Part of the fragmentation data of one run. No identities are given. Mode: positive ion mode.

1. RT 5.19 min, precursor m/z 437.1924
m/z 109.102;3 125.102;3 189.120;3 228.120;3 253.101;3 279.161;4 305.171;4 435.148;4 435.268;19 437.192;100

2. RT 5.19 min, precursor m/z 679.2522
m/z 337.106;78 338.114;7 339.115;5 365.133;100 365.205;5 366.139;17 367.149;5 437.189;18 677.395;7 677.432;7

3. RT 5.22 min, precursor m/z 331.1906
m/z 149.044;28 149.065;58 153.077;19 189.119;19 247.210;20 293.223;26 294.214;18 295.220;21 311.225;36 331.186;100

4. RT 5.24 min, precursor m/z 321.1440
m/z 113.080;54 125.101;46 133.063;49 179.043;46 197.112;47 227.052;48 246.079;57 263.066;81 263.087;100 319.197;57

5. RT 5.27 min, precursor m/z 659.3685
m/z 227.129;90 321.199;61 335.214;32 345.164;100 397.222;79 415.226;70 453.234;49 471.233;30 623.345;31 659.369;35

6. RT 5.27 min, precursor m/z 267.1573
m/z 121.109;6 139.111;5 154.132;7 155.084;5 160.989;5 248.163;5 249.129;6 251.191;7 265.200;8 267.156;100

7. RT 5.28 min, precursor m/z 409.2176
m/z 95.059;12 107.086;12 143.010;11 209.069;17 237.128;11 271.180;11 391.302;14 407.233;33 407.333;12 409.215;100

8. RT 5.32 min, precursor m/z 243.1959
m/z 99.065;15 109.100;13 125.099;15 127.102;17 149.136;12 165.133;17 189.165;28 197.183;15 225.186;18 243.195;100

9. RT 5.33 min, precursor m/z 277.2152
m/z 95.085;74 109.102;95 119.089;83 122.066;90 125.104;100 244.089;67 259.205;74 261.042;73 261.076;82 261.168;76

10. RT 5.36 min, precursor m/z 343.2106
m/z 93.077;13 95.085;17 105.031;58 163.076;100 164.080;21 171.103;14 189.114;22 227.126;15 325.195;60 343.210;38

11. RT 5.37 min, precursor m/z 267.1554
m/z 81.068;6 95.081;5 122.105;5 168.081;5 183.100;4 200.122;5 203.112;4 249.127;7 251.175;5 267.155;100

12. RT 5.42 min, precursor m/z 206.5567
m/z 105.034;100 149.134;19 154.080;15 172.969;11 196.922;12 197.017;21

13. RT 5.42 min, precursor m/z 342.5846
m/z 105.034;100 106.033;11 149.058;49 150.062;9 163.074;24 182.974;7 212.968;7 238.999;11 283.024;57 284.024;16

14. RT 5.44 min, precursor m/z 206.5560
m/z 105.031;100 127.104;18 147.086;18 159.116;16 166.093;18 171.111;19 182.964;13 194.954;20

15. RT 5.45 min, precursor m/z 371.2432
m/z 127.110;29 139.107;21 179.070;20 179.131;20 249.209;22 253.149;21 289.218;25 352.319;21 369.236;32 371.247;100

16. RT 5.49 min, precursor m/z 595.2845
m/z 279.133;8 283.156;12 296.226;8 337.101;100 338.074;13 338.108;21 365.192;10 592.292;9 593.258;9 593.318;46

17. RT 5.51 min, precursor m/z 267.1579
m/z 113.089;7 117.072;9 182.126;7 196.990;8 202.173;6 213.017;7 239.157;8 249.155;17 249.182;10 267.156;100

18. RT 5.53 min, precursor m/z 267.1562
m/z 105.038;7 151.110;7 153.096;8 181.122;8 205.143;11 207.169;10 223.130;9 249.149;10 265.141;7 267.154;100

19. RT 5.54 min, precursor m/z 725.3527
m/z 337.069;10 337.098;22 338.111;7 381.231;11 411.234;100 412.199;10 412.235;27 722.355;8 723.328;8 723.481;12

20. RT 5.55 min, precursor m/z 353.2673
m/z 93.076;15 233.079;54 243.191;18 243.218;19 244.212;16 261.225;100 262.224;42 291.218;11 331.177;15 351.215;23

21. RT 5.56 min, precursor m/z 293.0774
m/z 95.078;54 135.116;50 149.034;57 149.060;54 191.095;50 193.115;79 195.091;71 210.107;50 277.210;100 291.190;69

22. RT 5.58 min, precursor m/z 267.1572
m/z 87.080;89 97.067;88 117.074;75 123.040;70 180.147;88 223.094;70 241.189;72 247.049;82 249.189;70 265.184;100

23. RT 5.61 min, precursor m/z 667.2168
m/z 259.082;28 337.102;100 338.070;16 338.110;44 338.230;17 351.211;28 357.138;19 357.202;23 664.336;19 665.327;41

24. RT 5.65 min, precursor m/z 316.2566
m/z 105.035;4 121.101;5 141.127;7 149.059;100 150.062;10 173.120;8 175.099;7 183.124;4 279.231;18 297.246;11

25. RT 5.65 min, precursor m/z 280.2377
m/z 109.104;77 127.110;70 129.091;66 145.103;67 167.148;81 181.159;93 193.082;61 234.188;61 261.213;100 280.238;73

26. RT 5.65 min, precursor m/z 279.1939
m/z 107.087;52 119.092;51 121.105;56 123.042;62 123.119;100 191.090;62 210.020;53 237.182;54 245.234;50 276.923;57

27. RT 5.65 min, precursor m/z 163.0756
m/z 93.064;19 105.030;24 114.940;22 127.078;18 163.073;100

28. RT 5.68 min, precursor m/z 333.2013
m/z 127.114;7 149.037;8 149.060;100 150.064;11 166.062;7 217.056;8 277.246;7 297.247;7 331.184;9 333.200;52

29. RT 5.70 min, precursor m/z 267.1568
m/z 125.093;77 133.091;65 155.109;61 245.043;73 249.133;100 250.097;71 251.202;79 252.097;67 265.196;69 265.227;75

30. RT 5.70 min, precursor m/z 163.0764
m/z 101.095;43 105.037;100 135.044;40

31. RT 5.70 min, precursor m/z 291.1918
m/z 85.104;13 107.078;13 125.098;15 163.059;16 166.092;12 237.156;12 251.134;12 256.230;12 275.213;13 291.191;100

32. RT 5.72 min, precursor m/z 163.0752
m/z 105.019;23 105.038;35 131.052;17 163.073;100

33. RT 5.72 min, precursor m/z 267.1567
m/z 125.099;6 137.124;6 141.131;7 214.123;6 223.195;6 249.154;19 251.154;6 251.198;20 265.176;9 267.158;100

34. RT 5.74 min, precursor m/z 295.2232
m/z 97.074;10 179.128;9 181.121;9 237.226;8 253.182;11 255.228;13 277.223;16 279.218;18 293.160;11 295.222;100

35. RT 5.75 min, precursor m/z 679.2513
m/z 337.105;27 338.104;11 349.190;4 351.115;12 352.121;5 365.060;5 365.133;100 366.138;22 367.151;5 677.354;13

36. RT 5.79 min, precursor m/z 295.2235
m/z 97.104;11 179.149;27 213.036;13 267.254;13 277.183;16 277.223;19 279.195;12 293.202;42 293.223;36 295.221;100

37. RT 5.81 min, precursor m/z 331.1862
m/z 127.113;3 149.035;3 149.062;23 163.074;4 183.069;4 242.114;3 271.224;4 289.148;3 295.224;3 331.183;100

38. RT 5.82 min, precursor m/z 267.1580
m/z 128.081;7 155.048;11 184.074;8 189.086;10 191.109;6 211.086;9 211.107;6 249.146;6 251.208;14 267.155;100

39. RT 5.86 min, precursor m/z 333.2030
m/z 93.054;14 93.073;16 105.030;13 148.995;13 149.062;100 151.148;17 254.184;20 315.187;19 331.167;17 333.202;72

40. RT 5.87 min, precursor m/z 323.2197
m/z 93.071;70 211.062;54 213.050;54 219.153;64 269.115;73 305.171;56 307.160;63 307.253;56 318.151;55 321.231;100

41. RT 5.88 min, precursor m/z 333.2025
m/z 95.090;26 143.108;15 149.060;100 191.076;14 219.175;14 297.244;26 313.208;19 315.212;16 331.165;20 331.190;17

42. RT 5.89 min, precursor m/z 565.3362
m/z 251.114;12 293.210;10 321.158;13 321.199;12 337.101;31 365.140;13 563.266;16 563.328;34 563.361;28 565.336;100

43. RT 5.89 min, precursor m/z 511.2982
m/z 111.082;38 189.124;36 209.152;29 247.140;23 259.150;33 267.156;27 508.287;27 509.138;25 509.313;100 511.301;58

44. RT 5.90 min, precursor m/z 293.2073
m/z 95.052;4 111.080;4 121.070;3 147.078;3 147.113;3 149.097;4 177.164;6 230.201;3 275.163;5 293.207;100

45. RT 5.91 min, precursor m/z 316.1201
m/z 105.035;15 141.129;4 149.060;100 150.062;17 153.131;3 189.103;4 279.226;7

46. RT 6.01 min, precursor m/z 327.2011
m/z 97.101;73 147.117;68 161.134;98 171.014;76 185.020;100 225.118;68 249.071;64 253.220;95 307.230;63 308.175;60

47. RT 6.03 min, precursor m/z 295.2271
m/z 120.079;13 123.079;13 171.128;11 179.142;38 189.120;14 237.203;11 259.207;17 277.214;57 293.207;100 295.223;87

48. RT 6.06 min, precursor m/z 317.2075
m/z 105.034;10 115.072;5 149.060;57 150.058;7 151.054;6 193.160;7 276.207;5 278.133;4 278.172;6 317.207;100

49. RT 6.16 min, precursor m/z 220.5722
m/z 105.034;100 106.034;17 122.099;16 150.985;18 163.079;38 187.033;27 197.019;25 209.070;23 214.969;21 215.028;35

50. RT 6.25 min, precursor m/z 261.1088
m/z 85.869;4 175.148;5 193.117;4 203.088;4 243.175;3 245.227;18 247.176;4 257.102;4 259.118;5 261.105;100

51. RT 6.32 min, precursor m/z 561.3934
m/z 171.094;6 189.109;11 227.128;33 371.241;30 372.245;8 397.219;18 415.228;15 541.336;12 542.343;6 561.396;100

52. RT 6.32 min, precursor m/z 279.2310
m/z 95.084;40 123.116;47 135.120;67 148.996;30 169.119;100 204.097;30 206.099;37 225.215;29 263.153;31 275.140;52

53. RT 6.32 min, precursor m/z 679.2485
m/z 261.104;6 319.213;5 337.103;47 338.112;13 365.135;100 366.141;23 367.147;5 381.129;7 677.308;4 677.441;15

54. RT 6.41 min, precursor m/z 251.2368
m/z 95.085;25 97.052;43 109.104;46 123.116;63 153.132;92 169.142;48 169.162;64 175.092;38 225.220;94 233.225;100

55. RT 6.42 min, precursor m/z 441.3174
m/z 109.099;9 123.119;9 170.083;9 177.090;10 210.124;10 351.188;8 385.344;10 423.295;11 439.294;10 441.314;100

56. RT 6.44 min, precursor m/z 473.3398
m/z 89.059;6 133.085;11 177.102;13 221.133;5 221.152;6 225.154;4 374.166;4 464.325;9 471.300;11 473.345;100

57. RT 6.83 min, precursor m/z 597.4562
m/z 89.064;37 133.084;52 177.109;31 183.214;21 265.171;23 311.209;22 311.251;100 415.247;35 595.248;27 597.449;93

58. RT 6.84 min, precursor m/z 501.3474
m/z 89.043;70 117.093;69 201.114;61 211.128;55 245.127;83 279.067;54 364.215;59 413.258;91 499.299;100 499.364;69

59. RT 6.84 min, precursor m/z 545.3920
m/z 275.203;3 337.102;14 338.090;3 487.312;4 487.364;4 502.336;3 524.341;3 543.301;3 543.388;3 545.394;100

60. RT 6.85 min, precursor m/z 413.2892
m/z 111.049;3 243.122;3 271.188;3 293.217;3 395.325;4 395.360;3 396.327;3 411.310;7 411.370;5 413.295;100

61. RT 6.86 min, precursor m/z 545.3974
m/z 109.093;2 127.040;2 210.241;2 317.159;2 337.121;5 435.990;2 483.335;3 543.334;2 543.370;8 545.398;100

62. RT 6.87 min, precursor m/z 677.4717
m/z 276.272;4 311.252;4 337.065;6 337.105;33 338.103;8 365.135;62 366.130;12 675.412;3 675.479;3 677.481;100

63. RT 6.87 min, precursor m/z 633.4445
m/z 189.071;3 321.216;3 325.204;6 337.103;5 421.103;3 601.421;3 631.384;6 631.427;4 631.449;4 633.447;100

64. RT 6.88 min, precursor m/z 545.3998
m/z 121.099;3 184.199;3 191.140;3 233.074;4 263.248;3 337.107;8 338.117;3 436.286;3 543.384;6 545.396;100

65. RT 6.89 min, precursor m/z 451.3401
m/z 145.111;51 239.156;35 267.159;34 276.232;34 318.217;32 415.312;56 435.344;100 435.373;39 449.238;33 449.373;57

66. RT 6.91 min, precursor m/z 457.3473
m/z 207.177;4 208.178;2 229.126;2 229.159;4 231.174;3 340.273;2 341.273;2 438.351;5 455.344;17 457.348;100

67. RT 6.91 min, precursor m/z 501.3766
m/z 123.077;2 125.098;3 185.127;2 227.101;2 275.080;2 357.216;2 460.245;2 483.319;2 499.353;5 501.375;100

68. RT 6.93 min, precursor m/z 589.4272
m/z 185.131;2 205.160;2 365.148;2 378.297;2 409.341;2 413.245;2 552.326;2 587.321;3 587.365;2 589.424;100

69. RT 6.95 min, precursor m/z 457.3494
m/z 135.042;2 211.146;3 211.210;7 227.064;2 229.216;11 440.302;2 441.275;3 441.330;4 455.319;6 457.348;100

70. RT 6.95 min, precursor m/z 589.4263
m/z 175.109;2 337.105;6 338.123;3 349.162;2 410.346;2 411.359;2 586.394;2 587.335;3 587.382;3 589.425;100

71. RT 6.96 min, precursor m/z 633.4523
m/z 311.252;4 333.165;2 337.106;13 338.102;2 347.268;2 361.236;2 630.232;5 631.310;5 631.413;25 633.451;100

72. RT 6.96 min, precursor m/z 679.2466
m/z 175.095;5 249.110;5 337.108;65 338.103;15 351.206;4 356.279;4 365.133;100 366.140;25 367.148;7 677.476;93

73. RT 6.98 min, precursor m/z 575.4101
m/z 213.165;3 337.061;4 337.106;21 365.141;10 397.346;6 398.347;4 411.354;4 573.351;10 573.403;8 575.409;100

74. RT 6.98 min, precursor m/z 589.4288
m/z 265.190;3 337.090;4 411.332;3 411.361;4 523.278;3 549.371;3 573.376;3 587.307;5 587.354;3 589.429;100

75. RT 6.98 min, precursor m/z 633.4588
m/z 135.122;4 194.116;4 317.168;7 337.103;26 630.238;12 631.259;4 631.311;6 631.358;10 631.407;12 633.451;100

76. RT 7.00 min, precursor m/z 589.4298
m/z 112.080;4 157.076;4 177.107;4 255.170;4 295.151;4 337.110;4 365.142;5 411.365;7 587.405;4 589.428;100

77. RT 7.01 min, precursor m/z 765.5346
m/z 179.115;7 215.173;7 311.253;10 321.248;12 355.279;14 365.138;14 449.269;8 454.250;7 763.417;12 765.531;100

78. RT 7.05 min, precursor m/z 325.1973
m/z 138.142;8 166.167;7 169.122;7 239.145;7 264.244;6 271.245;8 285.280;6 307.259;10 323.222;7 325.194;100

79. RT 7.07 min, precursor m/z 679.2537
m/z 207.104;4 337.102;72 338.109;19 365.135;100 366.133;31 368.147;5 677.251;6 677.323;7 677.404;15 677.474;36

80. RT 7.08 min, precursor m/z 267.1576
m/z 167.124;9 193.106;9 244.051;9 245.029;9 245.048;7 249.172;7 251.201;15 267.155;100

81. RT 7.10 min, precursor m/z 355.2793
m/z 97.059;7 169.084;3 195.096;13 225.062;3 295.232;6 295.263;4 297.293;4 331.288;6 353.241;10 355.279;100

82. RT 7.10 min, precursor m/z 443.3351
m/z 91.052;40 95.090;40 124.116;60 173.131;40 217.159;47 225.061;44 427.284;49 427.363;46 441.254;41 441.327;100

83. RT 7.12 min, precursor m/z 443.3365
m/z 137.092;3 161.098;3 173.097;3 201.130;3 407.295;3 407.337;6 425.347;4 426.365;3 441.321;7 443.342;100

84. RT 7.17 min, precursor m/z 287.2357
m/z 93.071;44 107.066;100 113.060;61 135.116;14 161.090;53 161.122;38 163.110;71 175.153;34 269.212;32

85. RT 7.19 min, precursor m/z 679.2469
m/z 337.102;46 338.113;10 349.260;4 365.056;4 365.136;100 366.123;19 366.141;17 676.438;6 677.481;32

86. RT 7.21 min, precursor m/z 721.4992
m/z 337.117;7 361.148;7 365.147;7 407.273;6 418.248;6 505.293;6 718.397;6 719.427;15 719.541;7 721.506;100

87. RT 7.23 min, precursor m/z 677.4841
m/z 337.101;53 338.100;5 365.134;100 366.134;8 494.427;4 675.389;3 675.434;5 675.496;4

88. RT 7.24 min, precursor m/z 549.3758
m/z 108.099;4 171.037;4 233.069;5 281.201;4 337.105;27 338.109;5 546.380;7 547.358;14 547.402;11 549.374;100

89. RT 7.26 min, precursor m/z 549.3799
m/z 227.117;6 335.178;8 337.027;6 337.077;12 337.109;43 421.223;6 546.403;40 547.354;34 547.417;18 549.376;100

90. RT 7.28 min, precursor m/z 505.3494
m/z 101.064;4 251.233;4 276.164;4 326.254;4 401.198;4 409.361;4 502.364;5 503.343;20 503.400;7 505.350;100

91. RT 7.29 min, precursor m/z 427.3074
m/z 95.084;70 131.077;49 161.080;53 201.127;49 238.181;47 340.295;51 409.288;50 411.342;63 425.317;96 425.350;100

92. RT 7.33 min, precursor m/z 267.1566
m/z 95.084;10 205.157;7 206.172;7 227.046;7 231.199;10 237.132;9 249.120;10 249.187;8 249.261;15 267.156;100

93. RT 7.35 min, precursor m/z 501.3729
m/z 223.071;8 227.146;9 242.149;9 245.138;11 289.082;7 323.293;8 499.295;11 499.353;11 499.386;15 501.372;100

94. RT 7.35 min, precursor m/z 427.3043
m/z 84.033;11 97.107;10 142.135;10 149.137;8 211.124;8 340.276;9 381.295;15 409.326;16 425.325;9 427.299;100

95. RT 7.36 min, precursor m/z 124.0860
m/z 123.088;13 124.054;20 124.087;100 124.186;3

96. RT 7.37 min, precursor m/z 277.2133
m/z 179.053;10 233.186;4 277.210;100

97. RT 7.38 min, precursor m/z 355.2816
m/z 101.007;7 123.079;7 151.112;7 175.152;7 191.179;10 254.114;9 331.288;10 331.305;12 353.276;8 355.278;100

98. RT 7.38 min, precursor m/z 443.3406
m/z 188.113;9 217.153;9 221.224;10 327.260;9 395.318;10 403.361;16 427.315;11 441.219;14 441.317;44 443.338;100

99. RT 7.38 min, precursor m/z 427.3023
m/z 171.119;14 225.144;15 271.248;18 287.208;15 300.279;16 409.360;16 410.354;16 411.361;22 425.302;24 427.300;100

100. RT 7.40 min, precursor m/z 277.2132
m/z 93.070;21 107.078;17 166.994;10 277.212;100

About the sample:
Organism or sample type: Homo sapiens
Mass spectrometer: maXis
Clinical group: deceased
Treatment: decomposition of donor body outdoors
Material: skin swab
Method: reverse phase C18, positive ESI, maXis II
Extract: 80% methanol
Data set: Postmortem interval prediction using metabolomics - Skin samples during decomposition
